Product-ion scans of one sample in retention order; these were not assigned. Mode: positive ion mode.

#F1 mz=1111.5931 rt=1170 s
m/z	251.0468	307.1094	363.1723	393.0858	419.2350	525.1807	581.2426	637.3057
I(rel)	0.08	0.29	1.00	0.04	0.21	0.11	0.52	0.18

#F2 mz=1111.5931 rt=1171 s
m/z	251.0140	307.0867	363.1729	419.1855	475.2516	525.1659	581.2498	637.3317	637.9867
I(rel)	0.11	0.10	0.26	0.25	0.42	0.06	0.29	1.00	0.04

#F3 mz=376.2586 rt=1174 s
m/z	113.0892	123.1565	131.0665	157.1454	293.2034	302.3058	330.1602	341.3760	358.3586	359.3159
I(rel)	0.09	0.13	0.09	0.12	0.40	0.16	0.09	0.18	1.00	0.49

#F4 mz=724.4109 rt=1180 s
m/z	637.3394	638.3035	661.5637	666.4694	676.1219	688.9671	689.6091	706.7000	707.6973	715.8687
I(rel)	0.34	0.69	0.42	0.35	0.30	0.45	0.40	1.00	0.88	0.39

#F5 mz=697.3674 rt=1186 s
m/z	323.3398	610.4717	637.3719	638.4754	639.3669	679.4901	680.5461
I(rel)	0.04	0.06	0.15	0.09	1.00	0.15	0.16

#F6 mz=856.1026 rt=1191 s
m/z	340.0414	436.2376	482.0881	500.1718	769.6057	838.0809	838.9677	839.8448
I(rel)	0.41	0.08	1.00	0.24	0.07	0.15	0.41	0.14

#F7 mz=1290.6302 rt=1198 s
m/z	659.2899	980.8119	1005.9500	1227.4725	1234.5874	1253.1970	1256.0104	1258.5601	1260.8248	1272.9155
I(rel)	0.77	0.52	0.69	0.55	1.00	0.82	0.61	0.52	0.53	0.57

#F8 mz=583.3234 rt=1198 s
m/z	337.0240	338.0273	339.0291	393.0868	394.0898	395.0921	470.1215	471.1238	526.1843	527.1868
I(rel)	0.17	0.20	0.19	0.12	0.28	0.28	0.12	0.22	0.24	1.00

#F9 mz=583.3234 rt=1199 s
m/z	341.3893	526.2770	527.2133	565.3285
I(rel)	0.08	0.25	1.00	0.25

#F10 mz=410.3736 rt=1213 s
m/z	297.2052	336.3345	350.2718	352.3656	364.4018	365.4359	369.2028	374.3605	392.3425	393.3294
I(rel)	0.06	0.06	0.06	0.41	0.08	0.07	0.13	0.11	1.00	0.35

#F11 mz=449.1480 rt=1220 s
m/z	337.2442	389.3427	391.3479	393.1307	403.3758	413.4260	417.4218	430.4182	431.4135	432.2836
I(rel)	0.11	0.07	0.24	0.44	0.08	0.14	0.06	0.08	1.00	0.08

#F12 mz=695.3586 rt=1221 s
m/z	281.2896	283.1754	284.1879	309.3302	310.2029	637.3916	639.3722	677.7625	678.4713	686.5474
I(rel)	0.05	0.13	0.05	0.10	0.06	0.05	0.06	0.43	0.37	1.00

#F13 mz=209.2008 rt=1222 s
m/z	135.1462	139.1285	149.0475	153.1824	167.0698	173.1800	191.0775
I(rel)	0.04	0.10	0.72	0.05	0.38	0.04	1.00

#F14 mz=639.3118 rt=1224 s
m/z	369.1825	393.0865	394.0896	395.0918	526.1837	527.1867	582.2459	583.2492	611.3265	639.3140
I(rel)	0.14	0.04	0.08	0.07	0.14	0.31	0.21	1.00	0.12	0.20

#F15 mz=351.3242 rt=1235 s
m/z	109.1278	127.1153	151.1586	191.2377	229.2063	239.2146	293.3220	295.2396	333.3289	335.2620
I(rel)	0.11	0.08	0.10	0.10	0.07	0.47	0.08	0.13	1.00	0.06

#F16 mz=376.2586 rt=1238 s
m/z	83.0366	95.1091	113.0998	131.0093	293.1722	302.2596	341.1996	357.3799	358.3145	359.2216
I(rel)	0.25	0.23	0.51	1.00	0.45	0.20	0.25	0.22	0.85	0.61

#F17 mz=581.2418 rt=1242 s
m/z	147.1173	239.0475	337.0243	393.0871	394.0905	469.1188	525.1813	526.1846	581.2437
I(rel)	0.06	0.07	0.33	0.48	0.05	0.23	0.96	0.16	1.00

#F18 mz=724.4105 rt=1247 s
m/z	309.3630	637.6197	638.5080	648.4510	661.6373	675.6978	689.3732	705.8104	706.5548	707.5673
I(rel)	0.24	0.23	0.64	0.34	0.28	0.29	0.54	0.23	1.00	0.93

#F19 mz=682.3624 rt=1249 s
m/z	525.1802	581.2424	637.3054
I(rel)	0.16	1.00	0.51

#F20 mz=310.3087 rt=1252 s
m/z	95.1005	109.1077	123.1020	151.1538	165.1773	179.1664	191.1741	275.2772	279.2064	293.2720
I(rel)	0.10	0.15	0.11	0.21	0.15	0.09	0.18	0.51	0.16	1.00

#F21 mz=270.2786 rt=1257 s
m/z	200.2035	228.1978	234.2253	252.2385	253.2141
I(rel)	0.04	1.00	0.16	0.38	0.08

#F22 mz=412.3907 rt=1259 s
m/z	227.2110	239.0628	255.0688	352.3677	366.2551	370.2825	376.4606	377.4435	394.3908	395.3425
I(rel)	0.14	0.10	0.13	0.38	0.12	0.15	0.20	0.16	1.00	0.96

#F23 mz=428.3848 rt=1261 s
m/z	309.2990	341.1565	365.4167	371.4169	372.3192	382.4073	383.3972	393.3208	410.4245	411.3221
I(rel)	1.00	0.14	0.33	0.11	0.23	0.11	0.43	0.28	0.62	0.85

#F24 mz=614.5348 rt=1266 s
m/z	460.4532	475.4611	501.5882	502.4763
I(rel)	0.12	0.35	0.11	1.00

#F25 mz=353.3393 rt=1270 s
m/z	109.1225	123.1336	137.1270	151.1390	165.1593	191.1675	193.2002	317.3852	335.3893	336.3414
I(rel)	0.15	0.13	0.09	0.18	0.08	0.09	0.15	0.13	0.45	1.00

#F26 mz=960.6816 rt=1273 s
m/z	309.2964	335.3633	353.3547	441.3071	899.8224	900.8241	943.6996
I(rel)	0.68	0.04	0.10	0.06	0.04	0.14	1.00

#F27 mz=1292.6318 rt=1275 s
m/z	655.9097	974.4012	975.0275	1060.2968	1131.6963	1159.0229	1230.0028	1248.9547	1257.0188	1275.3167
I(rel)	0.48	1.00	0.33	0.20	0.34	0.20	0.23	0.26	0.21	0.27

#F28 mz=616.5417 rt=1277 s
m/z	140.0963	461.4006	475.3931	476.4136	477.3985	502.5417	503.4515	504.3978	616.5339
I(rel)	0.05	0.09	0.08	0.26	0.12	0.32	1.00	0.40	0.07

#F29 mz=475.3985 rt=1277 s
m/z	307.0735	345.1251	363.1360	363.2744	401.1878	419.1984	475.3999
I(rel)	0.02	0.06	0.14	0.05	0.13	0.38	1.00

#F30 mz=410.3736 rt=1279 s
m/z	336.3147	337.4138	352.3706	353.3271	354.2511	369.2441	374.3486	391.3755	392.3854	393.3532
I(rel)	0.06	0.07	0.67	0.06	0.08	0.12	0.12	0.12	1.00	0.38

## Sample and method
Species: Homo sapiens
Acquired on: LTQ Orbitrap Velos
Method: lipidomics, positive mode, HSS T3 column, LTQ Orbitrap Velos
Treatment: mock infection
Extract: MPLEx chloroform phase (lipids)
Material: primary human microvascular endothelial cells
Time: 24 h
Title: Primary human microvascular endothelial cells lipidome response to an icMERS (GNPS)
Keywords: omics, lipidomics, MERS-CoV
Repository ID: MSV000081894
